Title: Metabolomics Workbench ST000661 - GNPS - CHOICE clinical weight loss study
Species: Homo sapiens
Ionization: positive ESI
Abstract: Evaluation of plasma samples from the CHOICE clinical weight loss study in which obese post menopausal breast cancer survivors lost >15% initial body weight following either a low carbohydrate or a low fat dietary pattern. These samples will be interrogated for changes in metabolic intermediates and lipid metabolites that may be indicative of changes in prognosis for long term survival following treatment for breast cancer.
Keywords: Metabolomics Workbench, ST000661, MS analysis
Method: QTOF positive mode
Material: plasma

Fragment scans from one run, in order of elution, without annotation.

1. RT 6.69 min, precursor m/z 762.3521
| m/z | rel. int. |
|---|---|
| 760.600 | 3 |
| 760.177 | 4 |
| 186.078 | 6 |
| 185.077 | 28 |
| 184.073 | 100 |
| 125.000 | 5 |

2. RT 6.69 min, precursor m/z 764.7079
| m/z | rel. int. |
|---|---|
| 579.533 | 100 |
| 186.078 | 7 |
| 185.076 | 6 |
| 184.073 | 13 |

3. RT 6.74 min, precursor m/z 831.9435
| m/z | rel. int. |
|---|---|
| 811.605 | 92 |
| 810.641 | 16 |
| 810.596 | 58 |
| 786.621 | 5 |
| 773.572 | 8 |
| 772.619 | 5 |
| 772.567 | 66 |
| 712.498 | 5 |
| 648.576 | 53 |
| 186.077 | 5 |
| 185.076 | 8 |
| 184.073 | 100 |
| 124.999 | 3 |

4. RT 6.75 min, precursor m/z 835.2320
| m/z | rel. int. |
|---|---|
| 184.074 | 100 |
| 125.001 | 5 |

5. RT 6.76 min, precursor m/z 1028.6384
| m/z | rel. int. |
|---|---|
| 1028.626 | 16 |
| 834.601 | 100 |
| 184.073 | 10 |

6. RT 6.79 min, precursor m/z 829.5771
| m/z | rel. int. |
|---|---|
| 789.481 | 22 |
| 687.443 | 50 |
| 526.328 | 13 |
| 526.314 | 13 |
| 506.359 | 21 |
| 185.071 | 8 |
| 184.075 | 100 |

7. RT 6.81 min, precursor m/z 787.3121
| m/z | rel. int. |
|---|---|
| 185.077 | 5 |
| 184.074 | 100 |
| 125.001 | 5 |

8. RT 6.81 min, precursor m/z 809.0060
| m/z | rel. int. |
|---|---|
| 805.987 | 5 |
| 788.612 | 5 |
| 787.613 | 8 |
| 749.507 | 85 |
| 625.514 | 88 |
| 603.533 | 32 |
| 469.275 | 4 |
| 465.226 | 7 |
| 185.079 | 4 |
| 184.074 | 100 |
| 146.982 | 10 |
| 125.000 | 4 |

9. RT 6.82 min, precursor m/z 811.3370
| m/z | rel. int. |
|---|---|
| 185.075 | 4 |
| 184.074 | 100 |
| 125.001 | 5 |

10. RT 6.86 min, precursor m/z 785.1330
| m/z | rel. int. |
|---|---|
| 185.075 | 7 |
| 184.073 | 100 |

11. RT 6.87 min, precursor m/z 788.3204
| m/z | rel. int. |
|---|---|
| 786.599 | 3 |
| 785.114 | 4 |
| 185.077 | 20 |
| 184.074 | 100 |
| 125.001 | 6 |

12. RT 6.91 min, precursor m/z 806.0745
| m/z | rel. int. |
|---|---|
| 806.078 | 100 |
| 786.660 | 2 |
| 765.470 | 3 |
| 663.954 | 9 |
| 651.554 | 1 |
| 651.530 | 10 |
| 604.522 | 1 |
| 603.526 | 3 |
| 507.388 | 4 |
| 507.359 | 1 |
| 507.342 | 2 |
| 506.378 | 3 |
| 506.359 | 13 |
| 504.811 | 2 |
| 503.337 | 9 |
| 502.372 | 1 |
| 502.331 | 9 |
| 502.322 | 3 |
| 186.079 | 1 |
| 185.076 | 1 |
| 184.073 | 8 |
| 86.102 | 1 |

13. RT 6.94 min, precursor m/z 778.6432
| m/z | rel. int. |
|---|---|
| 778.636 | 61 |
| 776.199 | 4 |
| 776.126 | 8 |
| 720.587 | 85 |
| 719.571 | 3 |
| 637.553 | 100 |
| 473.336 | 4 |
| 389.290 | 5 |
| 388.294 | 11 |
| 387.285 | 4 |
| 361.269 | 3 |
| 186.076 | 5 |
| 185.075 | 7 |
| 184.074 | 34 |

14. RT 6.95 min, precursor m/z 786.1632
| m/z | rel. int. |
|---|---|
| 524.369 | 3 |
| 184.074 | 100 |
| 125.000 | 4 |

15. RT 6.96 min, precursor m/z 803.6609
| m/z | rel. int. |
|---|---|
| 803.660 | 100 |
| 785.654 | 2 |
| 745.593 | 12 |
| 744.588 | 3 |
| 437.309 | 1 |
| 185.077 | 2 |
| 184.074 | 31 |

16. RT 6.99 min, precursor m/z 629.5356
| m/z | rel. int. |
|---|---|
| 629.538 | 100 |
| 343.306 | 9 |
| 342.307 | 13 |
| 268.269 | 2 |
| 132.090 | 2 |

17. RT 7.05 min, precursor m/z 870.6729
| m/z | rel. int. |
|---|---|
| 870.662 | 21 |
| 812.615 | 100 |
| 184.074 | 14 |

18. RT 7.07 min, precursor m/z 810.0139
| m/z | rel. int. |
|---|---|
| 791.644 | 6 |
| 750.509 | 4 |
| 184.074 | 100 |
| 125.001 | 4 |

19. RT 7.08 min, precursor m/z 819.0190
| m/z | rel. int. |
|---|---|
| 760.681 | 3 |
| 760.644 | 54 |
| 760.583 | 24 |
| 759.665 | 3 |
| 759.558 | 5 |
| 759.521 | 30 |
| 676.445 | 5 |
| 635.526 | 6 |
| 629.558 | 3 |
| 629.530 | 3 |
| 493.349 | 5 |
| 492.338 | 10 |
| 185.080 | 9 |
| 184.073 | 100 |
| 124.997 | 6 |

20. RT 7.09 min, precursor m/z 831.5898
| m/z | rel. int. |
|---|---|
| 813.697 | 10 |
| 773.626 | 24 |
| 772.551 | 29 |
| 772.519 | 3 |
| 689.441 | 12 |
| 528.375 | 10 |
| 506.361 | 10 |
| 467.364 | 11 |
| 279.092 | 8 |
| 198.087 | 7 |
| 185.074 | 8 |
| 184.073 | 100 |
| 166.063 | 4 |

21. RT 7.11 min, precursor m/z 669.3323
| m/z | rel. int. |
|---|---|
| 669.327 | 10 |
| 618.003 | 9 |
| 282.280 | 22 |
| 264.268 | 100 |
| 252.268 | 22 |
| 211.204 | 3 |

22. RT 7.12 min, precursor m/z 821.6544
| m/z | rel. int. |
|---|---|
| 763.601 | 66 |
| 762.597 | 6 |
| 185.078 | 11 |
| 184.074 | 100 |

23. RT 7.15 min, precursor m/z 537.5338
| m/z | rel. int. |
|---|---|
| 537.530 | 100 |
| 519.539 | 4 |
| 519.529 | 4 |
| 507.532 | 1 |
| 285.288 | 4 |
| 284.289 | 6 |
| 283.289 | 3 |
| 282.280 | 8 |
| 267.286 | 2 |
| 267.279 | 9 |
| 266.274 | 25 |
| 265.273 | 22 |
| 264.270 | 10 |
| 253.278 | 12 |

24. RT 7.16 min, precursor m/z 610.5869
| m/z | rel. int. |
|---|---|
| 610.593 | 100 |
| 593.500 | 4 |
| 575.523 | 5 |
| 575.492 | 48 |
| 573.483 | 7 |
| 534.528 | 9 |
| 369.351 | 4 |
| 339.284 | 6 |
| 339.271 | 10 |
| 338.277 | 13 |
| 337.276 | 15 |
| 313.264 | 5 |
| 312.260 | 21 |
| 311.253 | 16 |
| 264.270 | 7 |
| 123.118 | 3 |
| 59.085 | 7 |
| 59.064 | 30 |

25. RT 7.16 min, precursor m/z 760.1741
| m/z | rel. int. |
|---|---|
| 741.630 | 6 |
| 184.074 | 100 |
| 125.001 | 5 |

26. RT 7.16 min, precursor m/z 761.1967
| m/z | rel. int. |
|---|---|
| 742.606 | 5 |
| 185.077 | 14 |
| 184.074 | 100 |

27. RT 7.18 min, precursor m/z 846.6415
| m/z | rel. int. |
|---|---|
| 846.636 | 100 |
| 788.613 | 52 |
| 787.551 | 4 |
| 786.111 | 2 |
| 184.074 | 42 |

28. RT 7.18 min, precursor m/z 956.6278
| m/z | rel. int. |
|---|---|
| 956.627 | 30 |
| 762.597 | 100 |
| 184.074 | 10 |

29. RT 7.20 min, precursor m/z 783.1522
| m/z | rel. int. |
|---|---|
| 723.546 | 54 |
| 599.560 | 42 |
| 598.541 | 5 |
| 184.073 | 100 |

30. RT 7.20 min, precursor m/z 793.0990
| m/z | rel. int. |
|---|---|
| 793.101 | 100 |
| 763.598 | 5 |
| 605.541 | 18 |
| 570.390 | 8 |
| 504.348 | 15 |
| 492.332 | 4 |
| 187.085 | 5 |
| 186.078 | 23 |
| 185.077 | 34 |
| 184.074 | 48 |
| 124.999 | 8 |
